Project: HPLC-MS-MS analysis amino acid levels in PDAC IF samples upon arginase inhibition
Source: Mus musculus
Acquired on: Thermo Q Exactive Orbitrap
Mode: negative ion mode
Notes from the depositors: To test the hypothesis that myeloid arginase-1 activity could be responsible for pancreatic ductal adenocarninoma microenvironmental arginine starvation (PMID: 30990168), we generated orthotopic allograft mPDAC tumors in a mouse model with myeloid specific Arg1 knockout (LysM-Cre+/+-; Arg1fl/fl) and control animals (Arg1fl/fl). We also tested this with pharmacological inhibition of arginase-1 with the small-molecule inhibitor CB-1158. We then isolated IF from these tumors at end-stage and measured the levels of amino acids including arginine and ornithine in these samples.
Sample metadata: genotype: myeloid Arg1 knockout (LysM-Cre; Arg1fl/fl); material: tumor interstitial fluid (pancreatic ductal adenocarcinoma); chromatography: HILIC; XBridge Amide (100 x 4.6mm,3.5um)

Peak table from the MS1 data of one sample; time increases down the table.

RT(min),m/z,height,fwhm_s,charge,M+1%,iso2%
8.06,139.0511,7.6e4,11,-,-,-
8.06,272.9997,7.6e4,13,-,-,-
8.06,116.0663,6.7e4,16,-,-,-
8.06,411.9937,5.9e4,10,-,-,-
8.06,171.1028,5.4e4,107,-,-,-
8.06,157.0143,5.4e4,7,-,-,-
8.06,207.9684,4.6e4,10,-,-,-
8.06,341.0732,4.5e4,7,-,-,-
8.06,172.0250,4.4e4,10,-,-,-
8.08,221.9843,5.2e5,19,-,-,-
8.08,123.9924,2.8e5,11,-,-,-
8.08,160.9114,1.7e5,11,-,-,-
8.08,123.9725,9.3e4,10,-,-,-
8.08,123.9777,8.9e4,11,-,-,-
8.08,175.2676,8.2e4,7,-,-,-
8.08,116.9345,5.7e4,26,-,-,-
8.08,370.0585,5.6e4,6,-,-,-
8.08,115.0532,4.9e4,13,-,-,-
8.11,311.0622,4.9e5,7,-,-,-
8.11,159.0299,4.6e5,9,-,-,-
8.11,306.0864,2.5e5,10,-,-,-
8.11,351.0572,2.4e5,9,-,-,-
8.11,367.0521,2.2e5,9,-,-,-
8.11,211.0014,1.8e5,9,-,-,-
8.11,135.9709,1.0e5,50,-,-,-
8.11,105.0457,8.2e4,41,-,-,-
8.11,325.0948,6.7e4,6,-,-,-
8.11,174.7808,5.5e4,6,-,-,-
8.11,189.0767,3.7e4,14,-,-,-
8.13,254.0153,4.1e5,10,-,-,-
8.13,112.9880,3.8e5,11,-,-,-
8.13,309.0464,1.9e5,7,-,-,-
8.13,263.0406,1.8e5,11,-,-,-
8.13,158.9119,1.6e5,14,-,-,-
8.13,383.0472,1.4e5,9,-,-,-
8.13,159.0663,1.2e5,20,-,-,-
8.13,236.0047,1.2e5,10,-,-,-
8.13,212.9986,5.8e4,6,-,-,-
8.15,127.0013,4.6e5,29,-,-,-
8.15,174.0170,3.3e5,13,-,-,-
8.15,128.0716,2.4e5,14,-,-,-
8.15,119.0666,1.7e5,10,-,-,-
8.15,323.0623,1.5e5,6,-,-,-
8.15,305.0515,1.3e5,6,-,-,-
8.15,125.9003,1.0e5,10,-,-,-
8.15,323.0792,9.2e4,7,-,-,-
8.15,196.0592,8.7e4,6,-,-,-
8.15,156.9976,8.7e4,7,-,-,-
8.15,138.0934,8.6e4,132,-,-,-
8.15,364.0923,7.2e4,10,-,-,-
8.15,365.0365,6.6e4,6,-,-,-
8.15,212.0331,5.1e4,6,-,-,-
8.15,271.1031,4.3e4,11,-,-,-
8.15,124.9879,3.6e4,11,-,-,-
8.18,315.0933,3.7e5,10,1,8,-
8.18,114.9363,1.4e5,16,-,-,-
8.18,303.0360,1.3e5,7,-,-,-
8.18,353.0965,1.2e5,10,-,-,-
8.18,292.0358,1.2e5,7,-,-,-
8.18,353.0727,1.1e5,9,-,-,-
8.18,87.0453,1.1e5,14,-,-,-
8.18,209.0666,1.0e5,18,-,-,-
8.18,369.1214,7.5e4,13,-,-,-
8.18,297.2436,7.1e4,50,-,-,-
8.18,241.0928,6.5e4,9,-,-,-
8.18,320.0627,5.2e4,9,-,-,-
8.18,285.0826,4.3e4,10,-,-,-
8.18,202.0727,4.0e4,13,-,-,-
8.18,94.9906,3.7e4,73,-,-,-
8.20,89.0018,2.8e5,13,-,-,-
8.20,294.1195,2.0e5,10,-,-,-
8.20,129.1730,1.0e5,11,-,-,-
8.20,300.1333,7.4e4,7,-,-,-
8.20,311.0987,7.3e4,7,-,-,-
8.20,112.9225,4.5e4,14,-,-,-
8.20,206.0671,2.9e4,11,-,-,-
8.23,98.0069,2.1e5,11,-,-,-
8.23,335.0496,1.0e5,8,-,-,-
8.23,178.9904,9.0e4,13,-,-,-
8.23,214.9491,8.0e4,13,-,-,-
8.23,341.1093,6.4e4,8,-,-,-
8.23,267.0719,4.6e4,8,-,-,-
8.23,276.0576,4.0e4,9,-,-,-
8.23,101.0203,3.6e4,8,-,-,-
8.23,160.9902,3.5e4,7,-,-,-
8.25,359.1197,4.0e5,10,1,12,-
8.25,347.0846,2.2e5,10,-,-,-
8.25,169.0079,2.2e5,10,-,-,-
8.25,215.0242,2.1e5,14,-,-,-
8.25,315.0415,1.9e5,16,-,-,-
8.25,264.0579,1.2e5,11,-,-,-
8.25,143.0716,8.6e4,126,-,-,-
8.25,128.7138,8.5e4,6,-,-,-
8.25,239.0884,7.5e4,6,-,-,-
8.25,277.0331,7.5e4,13,-,-,-
8.25,119.0390,6.7e4,11,-,-,-
8.25,101.0275,5.9e4,7,-,-,-
8.25,227.0048,3.9e4,19,-,-,-
8.25,280.2362,3.5e4,37,-,-,-
8.25,310.1505,3.4e4,11,-,-,-
8.25,180.0416,3.1e4,27,-,-,-
8.27,102.0559,4.8e5,16,-,-,-
8.27,337.0543,4.1e5,13,1,11,-
8.27,408.1450,3.0e5,10,-,-,-
8.27,168.0185,1.3e5,8,-,-,-
8.27,107.0349,1.1e5,11,-,-,-
8.27,99.0450,1.1e5,16,-,-,-
8.27,218.0671,8.5e4,9,-,-,-
8.27,89.4170,6.7e4,10,-,-,-
8.27,191.0562,6.3e4,27,-,-,-
8.27,88.6349,6.0e4,10,-,-,-
8.27,326.0586,6.0e4,10,-,-,-
8.27,61.0203,5.7e4,9,-,-,-
8.27,282.1196,5.1e4,7,-,-,-
8.27,179.3072,5.1e4,11,-,-,-
8.27,144.0303,2.7e4,16,-,-,-
8.30,129.0141,4.4e5,10,-,-,-
8.30,209.0303,4.0e5,14,-,-,-
8.30,275.0538,3.9e5,13,-,-,-
8.30,95.0139,2.2e5,13,-,-,-
8.30,83.0142,1.9e5,17,-,-,-
8.30,281.2486,1.9e5,157,-,-,-
8.30,300.0758,1.7e5,9,-,-,-
8.30,222.0616,1.7e5,11,-,-,-
8.30,223.0201,1.6e5,12,-,-,-
8.30,277.0508,1.5e5,14,-,-,-
8.30,283.1033,9.0e4,11,-,-,-
8.30,134.9435,8.1e4,16,-,-,-
8.30,128.8649,8.0e4,10,-,-,-
8.30,217.0189,7.8e4,10,-,-,-
8.30,205.0525,7.6e4,14,-,-,-
8.30,89.2013,7.4e4,7,-,-,-
8.30,296.1351,5.8e4,13,-,-,-
8.30,97.0293,5.5e4,16,-,-,-
8.30,266.0549,5.4e4,7,-,-,-
8.30,254.9680,5.3e4,16,-,-,-
8.30,140.9862,4.8e4,39,-,-,-
8.30,198.9758,4.7e4,13,-,-,-
8.30,157.0870,4.7e4,53,-,-,-
8.30,211.0225,4.3e4,9,-,-,-
8.30,419.0580,4.2e4,9,-,-,-
8.30,304.0831,4.0e4,9,-,-,-
8.30,215.3633,3.9e4,13,-,-,-
8.30,157.0619,3.1e4,24,-,-,-
8.32,188.0565,5.2e5,7,1,8,-
8.32,366.1094,3.7e5,11,-,-,-
8.32,120.0124,3.4e5,13,-,-,-
8.32,132.9464,2.5e5,21,-,-,-
8.32,371.0835,2.1e5,13,-,-,-
8.32,321.0804,1.9e5,16,-,-,-
8.32,124.0195,1.1e5,17,-,-,-
8.32,94.9250,1.1e5,12,-,-,-
8.32,187.1090,1.0e5,9,-,-,-
8.32,132.0125,1.0e5,34,-,-,-
8.32,212.9807,8.5e4,6,-,-,-
8.32,283.0299,7.6e4,11,-,-,-
8.32,156.9976,7.2e4,14,-,-,-
8.32,325.1143,6.8e4,9,-,-,-
8.32,178.8039,6.6e4,9,-,-,-
8.32,286.0600,6.0e4,9,-,-,-
8.32,261.0591,6.0e4,10,-,-,-
8.32,139.0514,5.4e4,19,-,-,-
8.32,130.9987,4.9e4,13,-,-,-
8.32,158.9951,4.1e4,34,-,-,-
8.32,126.0162,3.8e4,7,-,-,-
8.32,313.0096,3.7e4,14,-,-,-
8.32,214.7011,3.7e4,9,-,-,-
8.32,227.2016,2.8e4,16,-,-,-
8.35,308.0987,4.7e5,12,1,12,-
8.35,117.0140,3.4e5,12,-,-,-
8.35,221.0665,2.4e5,14,-,-,-
8.35,207.0510,1.7e5,26,-,-,-
8.35,238.0932,1.6e5,16,-,-,-
8.35,105.0457,1.0e5,14,-,-,-
8.35,429.1268,9.2e4,14,-,-,-
8.35,74.0328,8.8e4,7,-,-,-
8.35,197.0067,8.0e4,9,-,-,-
8.35,141.0224,7.4e4,29,-,-,-
8.35,116.9287,7.2e4,30,-,-,-
8.35,318.0767,6.5e4,9,-,-,-
8.35,137.0357,5.9e4,32,-,-,-
8.35,361.0908,4.0e4,9,-,-,-
8.37,375.1147,2.2e5,9,-,-,-
8.37,92.0345,1.3e5,10,-,-,-
8.37,116.8861,9.1e4,7,-,-,-
8.37,214.9966,6.8e4,12,-,-,-
8.37,60.0199,4.7e4,10,-,-,-
8.37,159.0775,4.3e4,17,-,-,-
8.37,126.0310,4.3e4,22,-,-,-
8.37,299.0061,4.2e4,24,-,-,-
8.37,110.8991,3.9e4,19,-,-,-
8.37,387.0784,3.3e4,7,-,-,-
8.37,85.0047,3.0e4,19,-,-,-
8.40,89.0275,4.6e5,14,1,8,-
8.40,89.0219,4.3e5,16,-,-,-
8.40,89.0023,2.2e5,6,-,-,-
8.40,117.0276,9.4e4,10,-,-,-
8.40,194.9787,4.4e4,7,-,-,-
8.40,120.0166,3.2e4,17,-,-,-
8.40,126.0562,2.9e4,13,-,-,-
